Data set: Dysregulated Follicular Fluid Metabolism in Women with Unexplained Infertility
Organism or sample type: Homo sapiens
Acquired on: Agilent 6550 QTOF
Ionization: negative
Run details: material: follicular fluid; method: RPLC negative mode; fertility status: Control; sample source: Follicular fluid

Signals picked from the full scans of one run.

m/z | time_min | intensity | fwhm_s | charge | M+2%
307.1494 | 5.39 | 4.0e2 | 14 | - | -
383.1450 | 5.40 | 2.6e3 | 42 | - | -
316.9770 | 5.40 | 1.0e3 | 7 | - | -
334.9860 | 5.40 | 9.9e2 | 48 | - | -
146.9821 | 5.40 | 9.4e2 | 72 | - | -
342.9856 | 5.40 | 8.9e2 | 14 | - | -
214.9886 | 5.40 | 7.2e2 | 67 | - | -
208.9989 | 5.40 | 7.2e2 | 18 | - | -
431.1632 | 5.40 | 6.9e2 | 6 | - | -
196.9796 | 5.40 | 6.6e2 | 19 | - | -
200.9168 | 5.40 | 4.8e2 | 19 | - | -
539.2388 | 5.40 | 4.3e2 | 18 | - | -
300.9886 | 5.42 | 1.1e3 | 21 | - | -
364.9899 | 5.42 | 9.3e2 | 9 | - | -
380.9872 | 5.42 | 8.6e2 | 26 | - | -
363.1684 | 5.42 | 6.6e2 | 25 | - | -
212.9923 | 5.42 | 6.5e2 | 39 | - | -
182.9505 | 5.42 | 5.5e2 | 18 | - | -
264.7763 | 5.42 | 5.1e2 | 17 | - | -
308.9880 | 5.44 | 1.0e3 | 23 | - | -
218.9811 | 5.44 | 1.0e3 | 62 | - | -
326.9828 | 5.44 | 9.9e2 | 43 | - | -
158.8881 | 5.44 | 8.7e2 | 59 | - | -
386.9910 | 5.44 | 8.1e2 | 12 | - | -
285.1201 | 5.44 | 8.0e2 | 32 | - | -
135.8890 | 5.44 | 7.4e2 | 11 | - | -
188.9912 | 5.44 | 5.9e2 | 29 | - | -
351.2074 | 5.44 | 3.5e2 | 10 | - | -
433.9981 | 5.48 | 1.6e3 | 51 | - | -
244.9785 | 5.48 | 1.1e3 | 57 | - | -
306.9834 | 5.48 | 9.7e2 | 19 | - | -
420.9948 | 5.48 | 7.6e2 | 14 | - | -
138.9157 | 5.48 | 7.5e2 | 32 | - | -
162.9957 | 5.48 | 7.3e2 | 11 | - | -
168.9858 | 5.48 | 6.9e2 | 36 | - | -
391.2027 | 5.48 | 5.7e2 | 20 | - | -
303.1533 | 5.48 | 4.5e2 | 27 | - | -
346.9858 | 5.51 | 9.3e2 | 13 | - | -
460.9894 | 5.51 | 8.2e2 | 9 | - | -
269.8268 | 5.51 | 7.7e2 | 8 | - | -
